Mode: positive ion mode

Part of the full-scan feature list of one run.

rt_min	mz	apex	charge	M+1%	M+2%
15.34	304.981	1.7e1	-	-	-
15.34	156.992	1.7e1	-	-	-
15.34	700.175	1.0e1	-	-	-
15.35	223.995	5.2e1	-	-	-
15.35	564.551	4.4e1	1	48	-
15.35	542.212	4.2e1	-	-	-
15.35	146.982	3.1e1	-	-	-
15.35	682.168	2.2e1	-	-	-
15.35	114.016	2.1e1	-	-	-
15.35	475.248	1.3e1	-	-	-
15.35	171.156	1.1e1	-	-	-
15.36	449.271	4.2e1	1	36	-
15.36	142.992	3.9e1	-	-	-
15.36	447.264	2.5e1	-	-	-
15.36	642.606	2.4e1	-	-	-
15.36	480.460	1.8e1	-	-	-
15.36	516.461	1.2e1	-	-	-
15.36	522.511	4.1e1	-	-	-
15.36	529.258	2.6e1	-	-	-
15.36	969.588	2.5e1	-	-	-
15.36	605.585	1.7e1	-	-	-
15.36	619.601	1.5e1	-	-	-
15.37	115.969	5.4e1	-	-	-
15.37	662.660	2.6e1	-	-	-
15.37	687.142	2.2e1	-	-	-
15.37	541.563	1.5e1	-	-	-
15.37	626.226	1.2e1	-	-	-
15.38	101.508	5.2e1	-	-	-
15.38	552.558	5.0e1	-	-	-
15.38	560.525	3.2e1	-	-	-
15.38	581.216	2.3e1	-	-	-
15.38	102.507	1.7e1	-	-	-
15.38	528.560	1.5e1	-	-	-
15.38	597.620	1.5e1	-	-	-
15.38	602.196	1.1e1	-	-	-
15.38	501.393	1.0e1	-	-	-
15.39	562.536	4.6e1	1	58	-
15.39	554.564	4.2e1	-	-	-
15.39	616.588	2.3e1	-	-	-
15.39	146.988	2.2e1	-	-	-
15.39	101.968	1.5e1	-	-	-
15.39	185.994	1.5e1	-	-	-
15.39	685.141	1.2e1	-	-	-
15.40	506.486	2.2e1	-	-	-
15.40	535.517	2.0e1	-	-	-
15.40	644.621	1.9e1	-	-	-
15.40	113.965	1.5e1	-	-	-
15.40	677.681	1.4e1	-	-	-
15.41	566.574	4.5e1	-	-	-
15.41	592.594	4.2e1	-	-	-
15.41	142.990	3.0e1	-	-	-
15.41	286.920	1.5e1	-	-	-
15.42	524.524	4.7e1	-	-	-
15.42	608.610	3.4e1	-	-	-
15.42	604.584	3.1e1	-	-	-
15.42	658.632	2.1e1	-	-	-
15.42	506.472	2.0e1	-	-	-
15.42	715.190	2.0e1	-	-	-
15.42	570.490	1.7e1	-	-	-
15.42	102.512	1.5e1	-	-	-
15.42	224.994	1.4e1	-	-	-
15.42	466.435	1.3e1	-	-	-
15.42	576.558	4.9e1	-	-	-
15.42	542.569	1.6e1	-	-	-
15.42	598.623	1.5e1	-	-	-
15.43	510.508	4.1e1	-	-	-
15.43	138.981	3.1e1	-	-	-
15.43	664.673	2.3e1	-	-	-
15.43	567.578	2.1e1	-	-	-
15.44	538.537	5.1e1	-	-	-
15.44	540.550	4.7e1	-	-	-
15.44	646.631	2.7e1	-	-	-
15.44	616.602	2.6e1	-	-	-
15.44	570.612	1.9e1	-	-	-
15.44	639.159	1.0e1	-	-	-
15.44	339.351	9.1e0	-	-	-
15.45	578.569	4.5e1	-	-	-
15.45	580.217	3.8e1	-	-	-
15.45	638.663	2.8e1	-	-	-
15.45	482.476	2.0e1	-	-	-
15.45	639.182	1.5e1	-	-	-
15.45	647.649	1.2e1	-	-	-
15.45	687.678	9.1e0	-	-	-
15.46	467.278	6.2e1	-	-	-
15.46	526.547	3.2e1	-	-	-
15.46	630.607	3.2e1	-	-	-
15.46	548.530	3.1e1	-	-	-
15.46	678.681	1.8e1	-	-	-
15.46	113.969	1.6e1	-	-	-
15.46	666.702	1.4e1	-	-	-
15.46	483.470	1.4e1	-	-	-
15.47	512.530	3.0e1	-	-	-
15.47	623.631	2.5e1	-	-	-
15.47	480.440	2.1e1	-	-	-
15.47	555.567	1.5e1	-	-	-
15.47	580.590	5.1e1	-	-	-
15.47	582.611	3.0e1	-	-	-
15.47	546.510	2.6e1	-	-	-
15.47	508.493	2.4e1	-	-	-
15.47	649.656	2.1e1	-	-	-
15.47	523.505	2.0e1	-	-	-
15.47	535.509	1.8e1	-	-	-
15.47	497.501	1.4e1	-	-	-
15.48	594.610	5.4e1	-	-	-
15.48	592.583	4.8e1	-	-	-
15.48	186.986	3.7e1	-	-	-
15.48	577.560	2.3e1	-	-	-
15.48	286.916	1.6e1	-	-	-
15.48	256.923	1.5e1	-	-	-
15.48	113.522	1.5e1	-	-	-
15.48	447.272	1.1e1	-	-	-
15.49	564.554	4.9e1	-	-	-
15.49	660.654	2.6e1	-	-	-
15.49	302.986	2.5e1	-	-	-
15.49	661.629	1.6e1	-	-	-
15.49	637.624	1.6e1	-	-	-
15.49	547.500	1.4e1	-	-	-
15.49	633.625	1.4e1	-	-	-
15.50	550.541	4.9e1	-	-	-
15.50	606.606	4.8e1	-	-	-
15.50	608.621	4.5e1	-	-	-
15.50	651.654	1.5e1	-	-	-
15.50	544.477	1.4e1	-	-	-
15.51	223.993	4.6e1	-	-	-
15.51	186.983	4.1e1	-	-	-
15.51	586.543	2.3e1	-	-	-
15.51	633.607	1.7e1	-	-	-
15.51	167.990	1.2e1	-	-	-
15.52	467.285	5.0e1	1	44	-
15.52	142.993	2.8e1	-	-	-
15.52	676.690	2.6e1	-	-	-
15.52	487.369	1.4e1	-	-	-
15.52	704.727	1.3e1	-	-	-
15.53	648.645	3.9e1	-	-	-
15.53	137.969	1.6e1	-	-	-
15.53	716.697	1.6e1	-	-	-
15.53	536.523	5.4e1	-	-	-
15.53	548.520	4.8e1	1	52	-
15.53	580.581	4.8e1	-	-	-
15.53	566.566	4.5e1	-	-	-
15.53	146.986	3.1e1	-	-	-
15.53	646.633	2.8e1	-	-	-
15.53	672.644	2.4e1	-	-	-
15.53	530.479	1.3e1	-	-	-
15.54	927.246	2.0e1	1	45	-
15.54	435.268	1.1e1	-	-	-
15.54	499.520	1.1e1	-	-	-
15.55	554.577	3.8e1	-	-	-
15.55	574.538	3.6e1	-	-	-
15.55	114.018	2.8e1	-	-	-
15.55	520.493	2.7e1	-	-	-
15.55	523.514	2.3e1	-	-	-
15.55	555.582	2.3e1	-	-	-
15.55	486.301	1.5e1	-	-	-
15.55	495.474	1.5e1	-	-	-
15.56	314.284	5.5e1	-	-	-
15.56	622.628	3.6e1	-	-	-
15.56	526.549	3.3e1	-	-	-
15.56	482.474	2.3e1	-	-	-
15.56	102.090	1.3e1	-	-	-
15.56	187.989	1.0e1	-	-	-
15.57	646.645	3.6e1	-	-	-
15.57	610.618	3.3e1	-	-	-
15.57	600.552	3.0e1	-	-	-
15.57	532.505	2.4e1	-	-	-
15.57	656.641	1.7e1	-	-	-
15.57	682.178	1.1e1	-	-	-
15.58	145.960	4.8e1	-	-	-
15.58	540.557	3.5e1	-	-	-
15.58	510.503	3.3e1	-	-	-
15.58	537.528	2.8e1	-	-	-
15.58	102.130	2.1e1	-	-	-
15.58	663.668	2.0e1	-	-	-
15.58	100.959	1.8e1	-	-	-
15.58	516.478	1.0e1	-	-	-
15.58	581.588	2.9e1	-	-	-
15.58	644.618	2.7e1	-	-	-
15.58	167.994	1.1e1	-	-	-
15.58	481.473	1.0e1	-	-	-
15.59	578.575	6.2e1	-	-	-
15.59	564.555	5.0e1	-	-	-
15.59	339.349	4.7e1	-	-	-
15.59	568.594	4.5e1	-	-	-
15.59	524.532	4.2e1	-	-	-
15.59	634.617	3.7e1	-	-	-
15.59	546.520	3.5e1	-	-	-
15.59	534.506	3.3e1	-	-	-
15.59	508.484	2.7e1	-	-	-
15.59	678.695	2.5e1	-	-	-
15.59	676.680	2.5e1	-	-	-
15.59	385.352	2.2e1	-	-	-
15.59	110.019	2.0e1	-	-	-
15.59	156.994	1.6e1	-	-	-
15.59	518.481	1.6e1	-	-	-
15.59	158.977	1.1e1	-	-	-
15.60	467.293	4.3e1	-	-	-
15.60	674.651	2.5e1	-	-	-
15.60	665.677	2.0e1	-	-	-
15.60	625.666	1.9e1	-	-	-
15.61	596.604	3.7e1	-	-	-
15.61	548.533	3.6e1	-	-	-
15.61	496.487	2.9e1	-	-	-
15.61	553.559	2.5e1	-	-	-
15.61	506.471	1.9e1	-	-	-
15.61	671.642	1.5e1	-	-	-
15.61	716.221	1.5e1	-	-	-
15.61	654.617	1.4e1	-	-	-
15.62	596.616	3.6e1	-	-	-
15.62	702.701	2.2e1	-	-	-
15.62	611.635	1.8e1	-	-	-
15.62	505.257	1.7e1	-	-	-
15.62	712.692	1.1e1	-	-	-
15.62	679.700	1.1e1	-	-	-
15.63	540.545	3.8e1	-	-	-
15.63	684.650	1.7e1	-	-	-
15.63	499.499	1.4e1	-	-	-
15.64	620.621	4.3e1	1	51	-
15.64	630.600	3.5e1	-	-	-
15.64	145.957	3.5e1	-	-	-
15.64	575.546	2.6e1	-	-	-
15.64	138.983	2.6e1	-	-	-
15.64	584.611	2.2e1	-	-	-
15.64	244.895	1.7e1	-	-	-
15.64	494.484	1.6e1	-	-	-
15.64	112.089	1.3e1	-	-	-
15.64	223.992	4.9e1	1	21	-
15.64	186.986	4.6e1	-	-	-
15.64	562.543	4.6e1	-	-	-
15.64	648.652	3.9e1	-	-	-
15.64	136.026	3.5e1	-	-	-
15.64	498.514	2.2e1	-	-	-
15.64	631.619	2.0e1	-	-	-
15.64	572.528	2.0e1	-	-	-
15.65	580.588	5.3e1	-	-	-
15.65	565.557	3.2e1	-	-	-
15.65	142.993	2.6e1	-	-	-
15.65	529.262	2.0e1	-	-	-
15.65	528.553	1.6e1	-	-	-
15.65	170.105	1.1e1	-	-	-
15.65	718.730	1.0e1	-	-	-
15.66	622.626	5.0e1	-	-	-
15.66	537.519	2.7e1	-	-	-
15.66	603.583	1.9e1	-	-	-
15.67	144.990	5.9e1	-	-	-
15.67	536.523	4.3e1	-	-	-
15.67	548.527	4.1e1	-	-	-
15.67	688.676	2.8e1	-	-	-
15.67	715.209	1.8e1	-	-	-
15.68	618.601	5.3e1	-	-	-
15.68	662.667	3.5e1	-	-	-
15.68	496.493	3.4e1	-	-	-
15.68	628.581	2.2e1	-	-	-
15.68	623.638	2.2e1	-	-	-
15.68	302.973	1.2e1	-	-	-
15.68	102.510	1.2e1	-	-	-
15.68	513.523	1.1e1	-	-	-
15.68	185.991	1.0e1	-	-	-
15.69	633.628	2.2e1	-	-	-
15.69	647.652	2.2e1	-	-	-
15.69	675.669	2.0e1	-	-	-
15.69	672.635	1.9e1	-	-	-
15.69	583.603	1.8e1	-	-	-
15.69	602.570	3.6e1	-	-	-
15.69	560.528	3.5e1	-	-	-
15.69	574.536	2.9e1	-	-	-
15.69	589.555	2.3e1	-	-	-
15.69	494.475	2.0e1	-	-	-
15.70	574.541	4.3e1	-	-	-
15.70	535.504	1.9e1	-	-	-
15.70	497.483	1.6e1	-	-	-
15.70	505.265	1.1e1	-	-	-
15.71	763.452	5.6e1	-	-	-
15.71	616.594	3.8e1	-	-	-
15.71	758.493	3.8e1	-	-	-
15.72	634.646	3.8e1	-	-	-
15.72	245.884	3.3e1	-	-	-
15.72	650.660	3.3e1	-	-	-
15.72	520.494	2.5e1	-	-	-
15.72	637.635	2.0e1	-	-	-
15.72	561.528	1.8e1	-	-	-
15.73	562.539	5.2e1	-	-	-
15.73	510.510	3.7e1	1	43	-
15.73	764.467	2.5e1	-	-	-
15.73	661.665	1.3e1	-	-	-
15.73	928.239	1.1e1	-	-	-
15.74	568.583	6.1e1	-	-	-
15.74	540.558	5.2e1	-	-	-
15.74	566.574	5.0e1	-	-	-
15.74	624.648	3.5e1	-	-	-
15.74	138.979	2.5e1	-	-	-
15.74	301.141	1.0e1	-	-	-
15.75	548.519	4.2e1	-	-	-
15.75	223.996	3.8e1	-	-	-
15.75	646.634	3.6e1	-	-	-
15.75	663.659	2.8e1	-	-	-
15.75	842.531	2.7e1	-	-	-
15.75	539.546	2.7e1	-	-	-
15.75	142.996	1.8e1	-	-	-
15.75	100.956	1.6e1	-	-	-
15.75	527.540	1.6e1	-	-	-
15.75	117.966	1.2e1	-	-	-
15.75	622.639	5.0e1	-	-	-
15.75	588.552	4.3e1	-	-	-
15.75	551.549	3.4e1	-	-	-
15.75	542.558	2.8e1	-	-	-
15.75	586.558	2.5e1	-	-	-
15.75	496.507	2.4e1	-	-	-
15.75	532.499	2.2e1	-	-	-
15.75	114.016	1.8e1	-	-	-
15.75	673.649	1.5e1	-	-	-
15.76	554.564	4.9e1	-	-	-
15.76	636.645	4.9e1	-	-	-
15.76	623.630	3.2e1	-	-	-
15.76	614.564	3.1e1	-	-	-
15.76	635.645	2.3e1	-	-	-
15.76	603.572	2.3e1	-	-	-
15.76	521.489	2.1e1	-	-	-
15.76	170.096	1.4e1	-	-	-
15.76	137.966	1.1e1	-	-	-
15.76	241.892	1.0e1	-	-	-
15.76	438.402	9.1e0	-	-	-
15.77	590.572	5.7e1	-	-	-
15.77	182.970	5.5e1	-	-	-
15.77	354.206	3.2e1	-	-	-
15.77	593.584	3.1e1	-	-	-
15.77	498.505	2.9e1	-	-	-
15.77	485.303	2.9e1	-	-	-
15.77	565.548	2.8e1	-	-	-
15.77	642.602	2.6e1	-	-	-
15.77	337.277	1.3e1	-	-	-
15.78	384.357	2.9e1	-	-	-
15.78	102.130	2.8e1	-	-	-
15.78	529.254	2.3e1	-	-	-
15.78	665.682	2.1e1	-	-	-
15.78	715.199	2.0e1	-	-	-
15.78	103.959	2.0e1	-	-	-
15.78	561.515	1.9e1	-	-	-
15.78	680.715	1.9e1	-	-	-
15.78	640.597	1.7e1	-	-	-
15.78	286.917	1.1e1	-	-	-
15.78	302.911	1.0e1	-	-	-
15.79	634.624	5.1e1	-	-	-
15.79	223.993	4.4e1	-	-	-
15.79	508.281	3.5e1	-	-	-
15.79	611.640	2.3e1	-	-	-
15.79	523.499	1.8e1	-	-	-
15.80	141.984	4.6e1	-	-	-
15.80	512.527	2.8e1	-	-	-
15.80	182.194	1.5e1	-	-	-
15.80	746.741	9.6e0	-	-	-
15.80	554.573	5.9e1	-	-	-
15.80	522.503	4.2e1	-	-	-
15.80	625.662	1.6e1	-	-	-
15.80	491.445	1.0e1	-	-	-
15.81	604.588	4.8e1	-	-	-
15.81	567.567	3.3e1	-	-	-
15.82	275.160	2.3e1	-	-	-
15.82	518.475	1.6e1	-	-	-
15.83	632.623	4.9e1	-	-	-
15.83	498.507	2.6e1	-	-	-
15.84	606.600	5.5e1	-	-	-
15.84	534.511	3.5e1	-	-	-
15.84	670.631	2.6e1	-	-	-
15.84	558.515	2.1e1	-	-	-
15.84	535.502	1.8e1	-	-	-
15.84	314.278	1.7e1	-	-	-
15.84	170.102	1.2e1	-	-	-
15.84	110.019	1.1e1	-	-	-
15.85	140.997	4.1e1	-	-	-
15.85	537.522	3.2e1	-	-	-
15.85	105.957	1.1e1	-	-	-
15.86	636.640	4.7e1	1	54	-
15.86	581.586	3.4e1	-	-	-
15.86	146.984	3.1e1	-	-	-
15.86	555.571	2.6e1	-	-	-
15.86	484.496	1.8e1	-	-	-
15.86	464.431	1.3e1	-	-	-
15.86	478.443	9.2e0	-	-	-
15.86	576.554	5.4e1	-	-	-
15.86	182.968	4.9e1	-	-	-
15.86	617.587	2.1e1	-	-	-
15.86	523.507	2.0e1	-	-	-
15.86	541.559	1.7e1	-	-	-
15.86	665.673	1.7e1	-	-	-
15.86	467.289	1.7e1	-	-	-
15.87	704.695	1.9e1	-	-	-
15.87	686.661	1.9e1	-	-	-
15.87	675.656	1.7e1	-	-	-
15.88	604.596	5.2e1	-	-	-
15.88	630.597	3.9e1	-	-	-
15.88	553.556	3.3e1	-	-	-
15.88	569.586	2.3e1	-	-	-
15.88	672.652	2.1e1	-	-	-
15.88	586.542	2.1e1	-	-	-
15.88	927.250	1.3e1	-	-	-
15.88	703.701	1.1e1	-	-	-
15.89	662.665	4.5e1	-	-	-
15.89	602.574	4.4e1	-	-	-
15.89	245.884	3.3e1	-	-	-
15.89	656.612	2.9e1	-	-	-
